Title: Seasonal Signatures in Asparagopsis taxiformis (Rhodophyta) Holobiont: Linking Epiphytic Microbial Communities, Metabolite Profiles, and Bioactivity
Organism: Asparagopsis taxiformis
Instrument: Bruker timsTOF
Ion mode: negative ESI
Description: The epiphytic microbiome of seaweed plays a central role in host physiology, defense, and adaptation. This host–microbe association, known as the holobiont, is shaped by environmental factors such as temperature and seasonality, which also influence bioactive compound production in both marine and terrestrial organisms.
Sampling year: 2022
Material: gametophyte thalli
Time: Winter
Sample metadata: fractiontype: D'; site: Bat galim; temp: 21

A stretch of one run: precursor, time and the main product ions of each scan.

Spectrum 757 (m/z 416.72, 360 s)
over 40% at m/z 126.91.
10 to 40% at m/z 345.24.

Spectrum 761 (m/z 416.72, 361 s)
over 40% at m/z 126.90.

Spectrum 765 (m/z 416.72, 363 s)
over 40% at m/z 126.90.

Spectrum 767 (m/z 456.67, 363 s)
over 40% at m/z 126.90.

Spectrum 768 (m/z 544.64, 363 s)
over 40% at m/z 126.91.
10 to 40% at m/z 447.69.
up to 10% at m/z 448.69.

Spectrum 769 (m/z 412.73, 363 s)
over 40% at m/z 225.09.

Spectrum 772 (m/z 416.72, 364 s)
over 40% at m/z 126.90.

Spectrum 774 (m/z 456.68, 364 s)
over 40% at m/z 220.92.

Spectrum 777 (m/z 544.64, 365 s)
over 40% at m/z 126.90.
10 to 40% at m/z 447.69.
up to 10% at m/z 102.45.

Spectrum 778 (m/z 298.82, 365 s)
over 40% at m/z 221.07.

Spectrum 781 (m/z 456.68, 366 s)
over 40% at m/z 126.90.

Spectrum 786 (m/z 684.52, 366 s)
over 40% at m/z 360.82, 172.85, 126.91, 684.52, 522.67, 478.68, 174.84, 218.83, 216.89, 442.74, 240.92, 256.91, 158.84, 414.69.

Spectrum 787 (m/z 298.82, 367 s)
over 40% at m/z 160.56, 221.07.

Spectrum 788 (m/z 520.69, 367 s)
over 40% at m/z 126.90, 427.95, 250.84.

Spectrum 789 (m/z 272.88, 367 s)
over 40% at m/z 188.94, 206.95.

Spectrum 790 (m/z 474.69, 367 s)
over 40% at m/z 126.90.

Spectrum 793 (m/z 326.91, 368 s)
over 40% at m/z 172.84.

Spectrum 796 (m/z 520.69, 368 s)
over 40% at m/z 366.73, 283.80, 316.83, 366.71.

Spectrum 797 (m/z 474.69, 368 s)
over 40% at m/z 126.90.

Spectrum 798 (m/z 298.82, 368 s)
over 40% at m/z 239.08.

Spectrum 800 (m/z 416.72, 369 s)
over 40% at m/z 126.90.

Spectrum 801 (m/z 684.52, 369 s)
over 40% at m/z 126.91, 216.83.
10 to 40% at m/z 414.69, 318.84, 362.83, 442.76, 156.49, 522.67, 174.84.

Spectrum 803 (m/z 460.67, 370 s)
over 40% at m/z 126.90, 284.80, 140.87, 300.02, 332.76.
10 to 40% at m/z 211.87, 187.10.

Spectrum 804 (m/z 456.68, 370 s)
over 40% at m/z 126.90.

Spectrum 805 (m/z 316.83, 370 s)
over 40% at m/z 224.03.

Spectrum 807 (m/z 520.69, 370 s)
over 40% at m/z 364.73, 366.73, 252.83.
10 to 40% at m/z 284.81, 298.82, 318.83, 250.84, 316.83, 221.88, 462.67.

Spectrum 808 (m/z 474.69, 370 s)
over 40% at m/z 126.91.

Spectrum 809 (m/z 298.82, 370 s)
over 40% at m/z 221.07, 136.04.

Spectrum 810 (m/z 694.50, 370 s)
over 40% at m/z 126.91, 440.74, 694.50, 454.74, 372.82, 218.83, 216.83.
10 to 40% at m/z 692.51, 252.75, 452.74, 360.82, 334.84, 438.74, 614.57, 248.75, 320.83, 533.66, 442.74, 453.74, 214.83, 441.75, 398.75, 504.66, 579.53, 615.59, 444.74.

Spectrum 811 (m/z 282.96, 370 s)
over 40% at m/z 128.89.

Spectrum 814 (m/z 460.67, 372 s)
over 40% at m/z 126.91, 298.89, 285.03, 236.90, 286.80, 248.01.

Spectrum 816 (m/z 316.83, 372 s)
over 40% at m/z 126.90.

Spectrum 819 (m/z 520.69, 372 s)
over 40% at m/z 364.73, 316.83, 366.73, 284.81, 298.82.
10 to 40% at m/z 283.80, 285.79, 286.80, 160.84, 234.91, 460.67, 318.83, 252.84, 367.73, 368.72, 220.91, 365.73, 297.82, 462.67, 126.90.

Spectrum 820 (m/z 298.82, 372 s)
over 40% at m/z 221.07.

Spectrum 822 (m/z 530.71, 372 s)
over 40% at m/z 250.83, 296.82, 364.73, 252.83, 281.80.
10 to 40% at m/z 298.82, 126.90, 362.73, 283.80, 218.91, 282.81, 251.84, 458.67, 252.75.
up to 10% at m/z 266.02, 220.91, 284.80.

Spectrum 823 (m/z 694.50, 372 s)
over 40% at m/z 216.83, 172.84.
10 to 40% at m/z 218.83, 126.90, 440.74, 452.74, 694.50, 174.84, 214.84, 334.83, 442.75, 336.84, 372.82, 454.74, 451.74, 692.50, 238.75, 452.72.

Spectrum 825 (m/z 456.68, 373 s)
over 40% at m/z 392.82.

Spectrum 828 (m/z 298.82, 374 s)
over 40% at m/z 221.07.

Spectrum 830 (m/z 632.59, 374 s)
over 40% at m/z 352.83, 416.74, 414.74, 126.91, 272.91, 350.83, 336.82.
10 to 40% at m/z 394.82, 432.76, 506.66, 455.71, 471.75, 470.74, 554.68.

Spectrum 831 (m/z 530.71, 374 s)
over 40% at m/z 250.83, 296.82, 281.80, 364.73, 298.82, 362.73, 126.91.
10 to 40% at m/z 252.83, 283.80, 282.81, 172.84, 458.67, 218.90, 316.84, 378.75, 448.99, 363.74, 298.84.

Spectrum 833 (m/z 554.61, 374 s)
over 40% at m/z 126.91, 364.73, 366.73, 460.67, 284.81, 214.83.

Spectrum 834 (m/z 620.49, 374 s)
over 40% at m/z 126.91, 300.74, 298.74, 252.75.
10 to 40% at m/z 322.74, 141.02, 370.21, 254.75, 250.76, 178.78.

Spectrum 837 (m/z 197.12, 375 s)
over 40% at m/z 153.13.

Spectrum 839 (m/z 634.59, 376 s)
over 40% at m/z 434.75, 126.91, 554.67, 352.83, 312.90, 216.83, 270.91, 182.83, 354.83.
10 to 40% at m/z 552.68.

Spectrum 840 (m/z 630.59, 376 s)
over 40% at m/z 126.91, 550.68, 376.81, 350.83, 552.67, 630.59, 550.81, 352.83.
10 to 40% at m/z 470.73, 250.76, 158.85, 432.76.

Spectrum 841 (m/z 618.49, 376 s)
over 40% at m/z 126.91, 252.75, 250.75.
10 to 40% at m/z 182.83, 148.91.

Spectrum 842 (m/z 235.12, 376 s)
over 40% at m/z 177.09.

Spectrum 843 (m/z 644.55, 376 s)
over 40% at m/z 414.72, 412.72, 126.91.
10 to 40% at m/z 416.71, 416.70, 324.05, 287.93, 402.88, 416.69, 414.68.

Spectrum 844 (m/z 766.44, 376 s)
over 40% at m/z 684.52, 350.75, 126.90, 416.68, 414.68, 348.76, 686.52, 216.83, 442.76, 350.74, 386.75, 240.75, 322.84.
10 to 40% at m/z 172.84, 214.92, 522.66, 363.84, 398.76, 444.76, 524.68, 682.52, 352.75.

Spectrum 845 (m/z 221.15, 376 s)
over 40% at m/z 221.15.

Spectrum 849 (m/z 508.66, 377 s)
over 40% at m/z 126.91.
